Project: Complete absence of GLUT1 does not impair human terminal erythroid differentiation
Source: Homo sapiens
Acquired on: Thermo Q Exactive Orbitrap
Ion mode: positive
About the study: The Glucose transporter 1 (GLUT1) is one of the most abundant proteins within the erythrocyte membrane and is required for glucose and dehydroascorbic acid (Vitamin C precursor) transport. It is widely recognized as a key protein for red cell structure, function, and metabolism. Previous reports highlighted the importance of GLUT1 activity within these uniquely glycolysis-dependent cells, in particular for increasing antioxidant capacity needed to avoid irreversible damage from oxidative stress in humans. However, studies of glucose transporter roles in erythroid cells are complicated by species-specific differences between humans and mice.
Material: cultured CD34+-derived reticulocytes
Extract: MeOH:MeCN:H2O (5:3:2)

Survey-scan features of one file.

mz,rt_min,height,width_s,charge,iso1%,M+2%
156.9825,0.05,8.6e3,3,-,-,-
183.9619,0.07,8.6e3,17,-,-,-
120.0558,0.07,6.7e3,4,-,-,-
145.1223,0.08,8.4e3,3,-,-,-
167.9985,0.08,8.3e3,7,-,-,-
123.9645,0.08,7.4e3,4,-,-,-
429.0401,0.09,7.3e3,4,-,-,-
81.0455,0.10,8.4e3,13,-,-,-
112.0397,0.12,7.7e3,5,-,-,-
152.0473,0.15,8.7e3,2,-,-,-
86.0801,0.15,7.1e3,6,-,-,-
130.0170,0.16,7.5e3,9,-,-,-
90.0089,0.17,1.6e4,5,-,-,-
324.2166,0.17,8.7e3,4,-,-,-
97.0290,0.17,8.0e3,11,-,-,-
181.1223,0.18,9.0e3,5,-,-,-
88.1128,0.18,9.0e3,10,-,-,-
164.9300,0.18,8.4e3,21,-,-,-
221.1535,0.18,8.3e3,9,-,-,-
123.9645,0.18,7.8e3,5,-,-,-
68.0504,0.19,6.7e3,5,-,-,-
120.0559,0.20,7.4e3,3,-,-,-
156.9746,0.20,8.0e3,6,-,-,-
760.2201,0.21,9.8e3,4,-,-,-
186.1851,0.21,8.0e3,19,-,-,-
182.1175,0.22,9.0e3,25,-,-,-
90.0089,0.23,1.8e4,4,-,-,-
630.1921,0.23,1.0e4,7,-,-,-
74.0690,0.23,8.4e3,6,-,-,-
165.0911,0.23,7.7e3,11,-,-,-
147.0763,0.24,9.4e3,23,-,-,-
137.0596,0.24,7.9e3,10,-,-,-
269.2472,0.24,7.5e3,4,-,-,-
112.0397,0.25,7.1e3,6,-,-,-
149.9528,0.26,1.2e4,17,-,-,-
86.0845,0.26,7.9e3,11,-,-,-
79.0186,0.26,2.1e5,26,-,-,-
90.0090,0.26,1.8e4,13,-,-,-
87.5064,0.26,1.7e4,16,-,-,-
152.0706,0.26,1.0e4,15,-,-,-
121.0287,0.26,9.3e3,11,-,-,-
129.9540,0.26,7.8e3,8,-,-,-
115.0870,0.27,8.4e3,7,-,-,-
429.0401,0.28,6.7e3,6,-,-,-
100.0874,0.29,9.5e3,6,-,-,-
166.9430,0.29,6.7e3,5,-,-,-
85.0849,0.30,1.2e4,27,-,-,-
156.9907,0.30,9.3e3,11,-,-,-
102.0343,0.30,9.3e3,6,-,-,-
112.0066,0.30,8.9e3,8,-,-,-
450.0183,0.30,8.8e3,19,-,-,-
179.1067,0.30,7.8e3,6,-,-,-
178.0354,0.30,7.5e3,9,-,-,-
79.5203,0.31,1.2e4,25,-,-,-
269.2835,0.31,9.3e3,18,-,-,-
187.1340,0.31,7.2e3,5,-,-,-
152.0473,0.32,9.9e3,11,-,-,-
83.0499,0.32,8.2e3,14,-,-,-
167.9985,0.32,7.2e3,4,-,-,-
269.2473,0.33,9.6e3,7,-,-,-
79.0550,0.33,7.5e3,4,-,-,-
70.5151,0.33,9.9e3,7,-,-,-
142.0863,0.33,9.1e3,18,-,-,-
480.1565,0.33,8.5e3,5,-,-,-
162.0760,0.33,8.3e3,9,-,-,-
213.1484,0.34,8.6e3,13,-,-,-
142.9910,0.34,8.1e3,3,-,-,-
77.0019,0.34,8.1e3,4,-,-,-
289.2009,0.34,8.0e3,9,-,-,-
232.9800,0.35,9.2e3,15,-,-,-
596.1363,0.35,8.7e3,4,-,-,-
172.1695,0.36,8.0e3,20,-,-,-
217.9596,0.37,9.9e3,23,-,-,-
556.1720,0.37,8.5e3,6,-,-,-
66.4916,0.37,7.7e3,5,-,-,-
226.9547,0.37,7.4e3,5,-,-,-
155.0703,0.38,8.9e3,11,-,-,-
221.0842,0.38,8.5e3,5,-,-,-
160.9723,0.38,7.1e3,4,-,-,-
80.9486,0.39,2.7e4,17,-,-,-
70.0741,0.39,9.4e3,3,-,-,-
521.1355,0.39,6.9e3,3,-,-,-
313.2732,0.40,1.3e4,7,-,-,-
135.9700,0.40,9.7e3,23,-,-,-
156.9823,0.40,8.2e3,3,-,-,-
630.0702,0.41,9.1e3,11,-,-,-
258.8860,0.41,8.7e3,7,-,-,-
195.1378,0.41,8.4e3,19,-,-,-
187.1340,0.41,8.0e3,4,-,-,-
142.0975,0.41,7.6e3,4,-,-,-
114.9566,0.43,8.6e3,5,-,-,-
130.0170,0.43,8.6e3,11,-,-,-
307.2115,0.43,7.9e3,7,-,-,-
195.1010,0.44,1.3e4,7,-,-,-
88.1128,0.45,1.1e4,18,-,-,-
165.0910,0.45,8.9e3,11,-,-,-
596.1367,0.45,8.3e3,4,-,-,-
91.0281,0.45,8.3e3,7,-,-,-
79.0550,0.45,8.2e3,6,-,-,-
137.0596,0.45,8.1e3,7,-,-,-
